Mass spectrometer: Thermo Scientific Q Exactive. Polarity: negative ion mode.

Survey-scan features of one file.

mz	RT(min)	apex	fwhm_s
182.921	4.74	1.9e5	4
187.107	4.74	3.1e4	46
501.665	4.75	3.1e4	11
141.070	4.76	3.2e5	25
114.936	4.76	2.2e5	3
182.921	4.77	1.7e5	3
146.046	4.77	6.6e4	32
423.175	4.77	4.0e4	15
91.031	4.79	3.1e4	23
114.936	4.80	1.9e5	4
103.025	4.83	5.3e4	26
158.910	4.84	3.8e4	4
204.970	4.85	3.6e4	7
201.983	4.85	3.1e4	25
184.919	4.87	8.3e4	62
158.910	4.88	3.7e4	11
261.067	4.89	7.8e4	37
274.068	4.89	6.5e4	35
246.056	4.90	7.6e4	27
182.921	4.91	1.7e5	7
250.076	4.91	1.3e5	37
184.995	4.91	9.2e4	14
204.970	4.91	4.4e4	5
205.051	4.92	4.4e4	28
185.157	4.93	9.6e4	17
248.196	4.93	6.7e4	35
249.069	4.93	3.7e4	36
292.079	4.94	3.2e4	21
83.050	4.95	3.4e4	9
182.921	4.98	1.8e5	12
212.068	4.99	6.8e4	31
142.023	5.03	3.4e4	5
158.910	5.03	3.2e4	7
461.149	5.04	3.3e4	25
83.050	5.04	3.3e4	8
204.970	5.05	5.4e4	8
184.996	5.06	9.5e4	10
352.046	5.06	3.3e4	36
207.058	5.06	3.2e4	34
213.015	5.07	7.5e4	31
114.936	5.08	2.4e5	11
113.989	5.08	3.5e4	33
255.197	5.08	3.1e4	11
148.906	5.09	1.5e5	18
173.956	5.09	1.1e5	65
171.958	5.10	2.2e5	69
243.082	5.11	7.7e4	35
73.020	5.11	3.9e4	27
154.062	5.12	2.9e5	33
89.043	5.12	2.5e5	30
143.023	5.12	1.6e5	37
91.031	5.12	4.8e4	19
299.069	5.12	4.1e4	34
229.144	5.12	3.4e4	7
257.103	5.12	3.2e4	42
140.963	5.13	3.6e5	3
327.100	5.13	2.0e5	30
244.094	5.13	1.8e5	29
242.176	5.13	1.8e5	9
161.045	5.13	9.5e4	25
210.076	5.13	9.2e4	30
267.079	5.13	9.1e4	35
213.150	5.13	7.8e4	139
123.858	5.13	7.3e4	3
253.086	5.13	6.7e4	28
83.001	5.13	6.4e4	3
148.052	5.13	4.4e4	27
227.129	5.13	3.5e4	12
180.034	5.13	3.5e4	11
229.066	5.13	3.3e4	9
405.142	5.13	3.1e4	26
195.051	5.14	2.7e5	77
289.050	5.14	1.7e5	34
377.146	5.14	1.0e5	9
257.139	5.14	5.6e4	28
392.141	5.14	5.5e4	13
239.077	5.14	5.3e4	33
349.187	5.14	4.9e4	18
372.129	5.14	3.7e4	11
317.118	5.14	3.6e4	18
285.001	5.14	3.5e4	34
170.082	5.14	3.4e4	26
217.030	5.14	3.4e4	9
351.166	5.14	3.4e4	11
315.181	5.14	3.3e4	31
138.860	5.15	1.8e5	31
247.102	5.15	7.3e4	30
475.133	5.15	5.9e4	34
91.031	5.15	5.8e4	10
231.082	5.15	4.1e4	37
92.063	5.15	3.9e4	17
370.156	5.15	3.9e4	13
379.382	5.15	3.9e4	10
193.062	5.15	3.3e4	28
565.229	5.16	2.9e5	10
373.125	5.16	1.4e5	12
113.025	5.16	1.1e5	86
223.798	5.16	8.5e4	24
222.046	5.16	7.4e4	9
191.020	5.16	7.2e4	22
